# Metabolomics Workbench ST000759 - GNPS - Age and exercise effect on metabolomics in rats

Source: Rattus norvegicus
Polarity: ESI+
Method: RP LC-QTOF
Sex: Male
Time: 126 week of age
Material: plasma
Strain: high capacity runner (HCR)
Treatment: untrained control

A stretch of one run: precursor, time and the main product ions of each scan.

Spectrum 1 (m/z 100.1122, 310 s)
53.0423 4
55.0574 100
55.0852 2
58.0691 3
67.0566 1
72.0828 1
83.0872 80
100.1138 86

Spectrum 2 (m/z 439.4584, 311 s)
85.1048 1
88.1143 78
90.0636 2
100.1134 7
133.0825 3
134.0885 1
149.0186 1
167.0345 1
239.1471 8
240.1497 5
340.3565 7
340.3636 2
352.2284 2
352.3530 23
379.2892 100
396.3763 4
396.3941 5
422.2603 4
422.3595 11
439.4597 77

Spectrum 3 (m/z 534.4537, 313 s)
88.0808 8
88.1130 100
101.1086 8
102.1312 45
106.0874 26
143.1220 18
144.1092 15
144.1163 30
165.0912 38
397.0475 58
417.3632 17
474.1878 9
474.2862 27
475.3780 27
517.2228 48
517.3914 19

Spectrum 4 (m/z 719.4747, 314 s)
99.0937 7
124.9956 1
184.0740 39
186.0619 2
186.0729 2
219.1738 87
309.2737 10
310.2770 3
329.1535 8
339.2821 6
340.2929 2
496.2760 5
496.2880 9
646.3591 5
701.5118 4
702.4444 88
702.4879 2
702.5087 11
713.7968 6
719.4764 100

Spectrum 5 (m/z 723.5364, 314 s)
146.9820 1
500.4824 1
540.4725 19
664.4645 30
723.5371 100

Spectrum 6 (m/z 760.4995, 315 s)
184.0726 82
185.0770 5
575.5045 12
684.5466 4
700.4448 2
700.4804 6
701.4911 2
701.5645 17
702.5573 100
757.1058 3

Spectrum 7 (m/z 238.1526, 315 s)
68.0515 10
84.0875 29
87.0417 25
88.1137 64
109.0498 12
113.0341 4
127.0883 9
136.0495 18
137.0383 14
137.0440 23
154.0645 14
154.1262 19
155.1134 5
178.1339 5
179.0799 10
196.1457 100
221.1549 86

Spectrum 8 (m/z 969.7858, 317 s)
117.0905 2
175.1313 5
233.1753 5
291.2179 4
349.2589 3
407.2988 3
465.3379 2
657.4758 85
952.7611 30
969.7878 100

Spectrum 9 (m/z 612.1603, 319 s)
119.0856 1
207.0313 13
221.0789 3
223.0619 24
265.0166 1
266.9956 14
281.0515 81
297.0820 44
299.0605 9
355.0681 85
357.0544 1
371.1037 7
373.0813 7
400.9801 2
413.2582 2
487.0548 4
505.0870 2
552.0805 2
595.1346 26
612.1638 100

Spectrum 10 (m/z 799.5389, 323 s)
149.0237 7
167.0317 2
184.0708 5
217.1559 4
219.1738 11
261.1589 1
279.1609 3
391.2812 22
392.2865 21
403.2287 2
515.3538 19
599.4922 1
616.4969 1
650.4279 1
680.4340 1
739.5034 2
740.4811 2
782.5059 3
782.6163 12
782.6412 1
797.0355 2
799.5469 100

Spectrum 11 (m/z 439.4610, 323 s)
59.0608 3
74.1027 2
88.1144 100
100.1139 10
109.1019 4
133.0868 2
149.0223 7
239.1413 2
240.1491 13
338.2099 4
352.3600 13
366.3727 2
379.2282 1
422.3460 2
422.3643 2
439.4595 91

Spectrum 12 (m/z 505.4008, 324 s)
59.0629 39
114.0690 3
115.0838 1
115.0924 3
149.0314 1
165.0564 1
165.0827 4
470.3622 2
505.4031 100

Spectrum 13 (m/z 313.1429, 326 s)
65.0398 5
91.0547 92
121.0277 8
149.0226 100
165.1232 2
205.0870 26
212.1332 1
239.0820 5
240.1635 4
253.0500 1
254.1468 3
269.0371 5

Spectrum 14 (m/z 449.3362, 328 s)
57.0735 1
59.0634 40
71.0844 1
85.1012 1
141.1645 1
149.0253 1
150.0294 1
165.0907 2
166.0896 1
205.1276 1
290.1846 1
350.3459 2
366.2055 1
431.3819 13
449.3415 100

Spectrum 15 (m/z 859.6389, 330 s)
301.1382 2
413.2654 100
469.3444 27
777.5189 2
801.5245 2

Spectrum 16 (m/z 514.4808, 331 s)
88.0708 3
88.1134 77
88.9717 3
100.1123 22
119.0876 4
133.0879 3
329.2108 6
413.2681 21
415.2137 14
453.3694 9
454.3948 19
514.4792 100

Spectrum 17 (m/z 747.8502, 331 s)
65.0424 3
89.0614 7
133.0833 13
184.0723 36
283.1728 7
309.2765 78
310.2881 6
429.3697 2
430.3661 4
441.3510 9
465.3362 12
689.5546 22
742.1794 9
745.5092 3
747.8502 100

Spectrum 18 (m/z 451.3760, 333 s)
59.0629 7
60.0857 4
71.0868 3
151.0731 7
163.0755 4
165.0898 16
177.0899 9
191.1075 5
195.1028 3
205.1210 4
233.1515 3
247.1725 4
251.1667 7
279.1956 8
293.2100 7
307.2289 5
352.3633 15
355.3074 4
373.3104 9
391.3196 15
409.3312 25
451.3755 100

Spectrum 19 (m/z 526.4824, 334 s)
55.0593 1
88.1099 2
89.0615 2
100.1135 61
133.0796 7
165.0920 21
185.0751 5
193.0740 3
193.0909 12
221.0747 11
221.0882 10
239.0943 8
327.2040 10
413.2704 9
465.9230 2
491.3534 15
491.3691 28
509.4023 41
526.4780 100

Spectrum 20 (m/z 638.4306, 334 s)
88.1130 7
215.1417 1
223.0537 2
271.2077 3
279.1122 3
335.1762 4
397.0655 1
453.1200 6
509.1845 21
565.2427 16
621.3066 100
638.4335 32

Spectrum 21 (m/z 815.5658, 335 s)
184.0743 4
185.0795 1
203.1368 1
219.1736 22
233.1869 7
609.2724 2
632.4618 3
742.4630 1
752.5090 2
753.5075 2
755.4471 5
755.5130 1
756.4574 2
756.5163 1
756.5439 1
757.5467 10
757.5900 1
798.5090 2
798.5575 5
804.5127 1
804.5661 2
815.5577 100

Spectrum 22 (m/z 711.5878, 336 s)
59.0640 15
131.0735 3
133.0858 3
165.0875 4
177.1119 3
309.2782 3
315.1757 22
413.2584 3
427.2694 2
427.3047 65
528.4752 12
652.4716 10
694.5557 100
711.5858 40

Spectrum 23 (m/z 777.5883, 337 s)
125.0027 1
146.9841 2
184.0730 23
219.1804 1
450.2867 1
572.4727 1
593.4390 2
594.4537 22
616.1615 6
616.2103 1
717.4527 2
718.4077 2
718.4430 15
718.4721 3
752.5006 3
752.5311 2
752.5543 1
759.5609 3
777.5777 100

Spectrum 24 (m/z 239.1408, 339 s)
59.0530 1
84.0819 10
85.0410 3
105.0257 2
105.0360 12
110.0217 8
114.0272 4
127.0496 12
127.0835 4
152.0748 3
154.0876 8
155.0485 6
155.0902 3
163.0757 14
170.0801 12
180.0744 8
197.0822 2
197.0934 13
197.1022 6
197.1392 2
221.1623 2
239.1421 100

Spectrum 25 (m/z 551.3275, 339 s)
327.0773 27
383.1391 35
439.2010 100
495.2649 58
495.3100 1
551.3244 94

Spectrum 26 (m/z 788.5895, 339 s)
184.0730 23
185.0748 2
221.1770 1
398.2885 1
561.0581 1
605.4479 2
647.5076 1
703.4720 1
729.4783 1
730.5347 100
771.5216 2
788.5932 90

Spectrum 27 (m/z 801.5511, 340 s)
163.1118 1
203.1432 10
219.1741 100
219.7939 3
219.9277 1
220.0283 3
220.1445 6
560.2726 2
566.3564 3
616.3354 3
672.3984 3
728.4611 12
784.5215 40
798.9897 4
801.5472 51

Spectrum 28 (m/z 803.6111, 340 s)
203.1432 4
204.1466 3
219.1741 100
220.1772 86
221.1804 33
413.2657 5
620.4731 2
674.4062 1
729.4645 1
730.4677 7
744.4613 3
785.5272 2
786.5307 44
800.9937 2

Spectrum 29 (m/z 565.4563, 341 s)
59.0617 25
59.0698 7
59.0873 3
88.1088 2
191.1385 2
221.1541 4
233.1485 4
429.3737 28
483.3448 8
489.3827 13
489.3966 57
505.4321 5
505.4559 8
565.4582 100

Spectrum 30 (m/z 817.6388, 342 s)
163.1117 2
179.1050 6
184.0735 18
217.1579 7
219.1746 33
235.1607 1
346.1837 1
364.1854 4
526.2860 5
576.2701 6
632.3344 2
688.3939 12
730.5323 100
744.4589 12
758.4410 2
758.5375 2
758.5692 4
759.5606 8
759.5883 4
782.5182 3
800.5272 3
806.5106 6

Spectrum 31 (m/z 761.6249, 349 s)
184.0736 25
703.5728 100

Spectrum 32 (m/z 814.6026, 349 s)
184.0728 15
627.5508 1
629.5486 2
631.4678 4
755.4648 5
756.5500 100
780.5370 2
781.5536 3
814.6028 22

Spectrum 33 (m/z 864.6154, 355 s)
184.0733 11
804.5427 1
806.5661 100
864.6068 37

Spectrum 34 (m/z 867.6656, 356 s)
184.0725 12
309.2825 2
766.5425 2
768.5506 5
780.5512 100
806.5642 1
807.5085 2
808.5778 5
809.5773 29

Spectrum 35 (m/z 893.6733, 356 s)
184.0725 7
309.2773 1
780.5530 3
806.5648 100
835.5899 1

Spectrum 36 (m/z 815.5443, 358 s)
184.0729 15
185.0769 2
219.1752 1
628.5379 1
629.5484 2
630.5386 1
632.4678 3
645.4885 2
674.5184 2
756.4722 5
756.5435 6
757.5530 84
766.5378 1
769.4653 2
790.5341 1
802.5365 11
803.5338 1
804.5500 1
806.5678 6
807.5724 8
812.1447 1
815.5399 100

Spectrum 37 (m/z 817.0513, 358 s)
146.9827 5
184.0747 9
309.2727 6
599.4849 3
600.4922 3
621.4845 14
622.4847 9
633.4825 21
645.4851 16
646.4926 11
745.4744 15
746.4668 7
757.4756 12
758.5564 11
769.4761 17
770.4649 6
770.4919 8
783.5809 3
803.5078 8
804.5437 100
805.5522 90
817.0451 83

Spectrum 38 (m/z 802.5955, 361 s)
146.9823 4
184.0736 8
219.1744 20
220.1783 9
597.4875 8
619.4693 92
743.4601 100
744.5502 33
785.5277 4

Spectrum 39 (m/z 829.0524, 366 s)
146.9829 4
184.0730 3
623.4963 9
645.4818 100
646.4869 11
769.4741 82
770.4728 7
770.4976 2
806.5820 2
807.5783 4
808.5824 2
825.9104 2
829.0533 12

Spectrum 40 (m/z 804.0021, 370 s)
125.0013 1
184.0727 52
185.0772 5
599.5021 1
621.4819 13
745.4725 13
758.5696 20
782.5673 90
783.5704 100
784.5756 48

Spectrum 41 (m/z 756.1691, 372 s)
86.1023 3
184.0740 100
697.4675 4

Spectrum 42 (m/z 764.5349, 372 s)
253.2526 1
327.2891 1
340.2844 1
579.5341 100
623.5027 72
764.5304 80

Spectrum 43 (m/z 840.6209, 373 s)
184.0730 12
782.5676 100
840.6206 25

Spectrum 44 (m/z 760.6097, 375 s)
86.0982 3
125.0002 6
184.0730 100
185.0759 56
186.0776 30
497.3425 2
498.3452 2
758.1474 10

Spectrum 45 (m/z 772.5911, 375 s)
184.0734 16
185.0760 3
186.0765 1
198.0847 2
329.2959 2
330.2926 2
385.2732 3
579.5184 1
579.5314 5
580.5372 16
581.5388 75
582.5430 36
583.5438 100
721.4814 1
754.5422 2
755.5567 18
755.5936 3
758.5660 2
758.5917 1
759.5557 3
760.5682 4
764.5660 1

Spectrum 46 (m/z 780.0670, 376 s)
146.9816 1
184.0728 39
185.0758 4
575.4976 2
579.5342 3
597.4820 8
721.4719 11
758.5668 70
759.5670 100
760.5728 51

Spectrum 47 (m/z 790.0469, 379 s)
184.0707 3
478.3275 7
479.3291 2
502.3202 5
503.3386 1
526.3246 5
527.3393 2
575.4917 1
576.5060 2
599.4885 1
605.5558 2
606.5118 1
637.9115 3
649.5132 11
661.4271 1
661.9263 3
737.4469 1
758.5615 2
759.5861 1
780.5602 2
782.5596 2
790.0395 100

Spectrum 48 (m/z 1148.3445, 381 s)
146.9803 2
184.0732 8
309.2737 1
415.2477 1
597.4689 3
720.5567 2
721.4711 9
746.5377 2
746.5668 4
758.5629 85
759.5721 5
780.5488 100
781.5616 4
782.5743 2
784.5767 4
785.5898 1
830.5540 3
1020.2220 2
1144.2322 1
1148.3304 93

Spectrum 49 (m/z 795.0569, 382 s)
184.0733 69
575.5087 11
579.5314 38
598.4740 10
605.5474 10
623.4899 13
647.4938 21
648.4999 13
745.4623 14
758.5685 69
759.5747 60
771.5003 13
772.4926 20
780.5483 100
781.5529 89
782.5660 58
783.5621 34
784.5710 22
784.6028 10
785.5843 41
786.5839 16
795.0615 97

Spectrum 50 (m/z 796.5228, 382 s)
184.0727 38
579.5343 14
580.5365 100
737.4496 13
779.5619 18
783.5670 1
784.5751 3
785.5870 2
786.5838 2

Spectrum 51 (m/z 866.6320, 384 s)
184.0735 10
808.5828 100
866.6337 26

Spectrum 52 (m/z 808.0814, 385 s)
86.0985 1
125.0004 2
184.0733 100
185.0761 3
602.5187 2
623.5002 2
624.5022 7
625.5081 1
647.5060 1
747.4833 2
748.4932 6
772.4915 1
784.5814 9
785.5872 7
806.0029 3
806.5647 10

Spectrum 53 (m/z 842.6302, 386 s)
184.0730 12
659.4974 10
783.4902 11
784.5825 100

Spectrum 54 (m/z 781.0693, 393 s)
184.0743 100
575.4980 16
597.4860 75
647.5057 16
694.5096 15
721.4765 51
731.5801 7
731.6037 29
731.6247 11
734.5458 9
734.5719 35
735.5581 26
735.5888 13
736.5900 9
753.5870 48
754.5798 7
758.5654 20
759.5552 24
759.5893 27
760.5789 28
772.5748 43
781.0579 20

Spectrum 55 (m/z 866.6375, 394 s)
184.0735 10
808.5841 100
866.6358 23

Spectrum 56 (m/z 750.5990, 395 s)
184.0734 16
364.2613 1
365.2653 1
385.2715 1
386.2758 2
387.2848 2
609.5225 24
750.5934 100

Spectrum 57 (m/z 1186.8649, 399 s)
184.0734 2
756.5505 9
757.5592 4
757.6115 2
760.5800 4
768.5949 3
769.5953 3
772.5770 2
780.5600 2
782.5657 19
783.5617 8
795.5816 2
796.5821 4
806.5709 2
809.5931 2
810.6088 1
830.5472 4
834.6008 3
835.5917 2
856.5765 10
857.5850 5
1186.8511 100

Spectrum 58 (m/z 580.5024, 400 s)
187.1502 3
191.1018 4
195.1019 3
201.1571 5
209.1502 5
219.0932 3
223.0956 4
229.1613 8
237.1070 5
247.1646 7
247.1766 7
257.1551 8
275.1650 27
285.2419 10
293.1766 43
335.2622 6
337.2753 15
339.2896 5
517.4624 33
545.4526 34
563.4617 95
580.4952 100

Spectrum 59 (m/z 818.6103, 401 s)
184.0733 19
760.5828 100
818.6106 70

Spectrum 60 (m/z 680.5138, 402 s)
95.0892 2
107.0853 2
119.0777 3
121.1031 2
129.0514 3
129.0748 2
135.1202 2
143.0872 2
201.1649 2
215.1801 2
311.2419 11
335.2593 81
359.2581 10
361.2505 2
385.2737 12
551.3401 2
565.5129 5
645.4673 5
645.4837 8
663.4375 5
663.4974 18
680.5190 100

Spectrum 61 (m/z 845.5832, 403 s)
184.0727 15
550.3325 2
651.5192 1
662.5144 1
673.5109 13
758.5733 4
761.5904 2
762.5898 7
787.6065 6
797.5080 13
832.5751 1
834.5978 100
834.6863 1
835.6010 7
836.5728 2
836.6031 5
837.6011 8
838.5861 2
838.6216 1
845.5929 27

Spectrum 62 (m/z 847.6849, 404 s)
184.0742 10
760.5818 100
836.5997 1
847.6857 6

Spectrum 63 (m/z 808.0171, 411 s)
124.9999 1
184.0739 53
185.0768 6
186.0782 2
651.5569 1
784.0726 2
786.5972 68
787.6013 100
788.6061 45
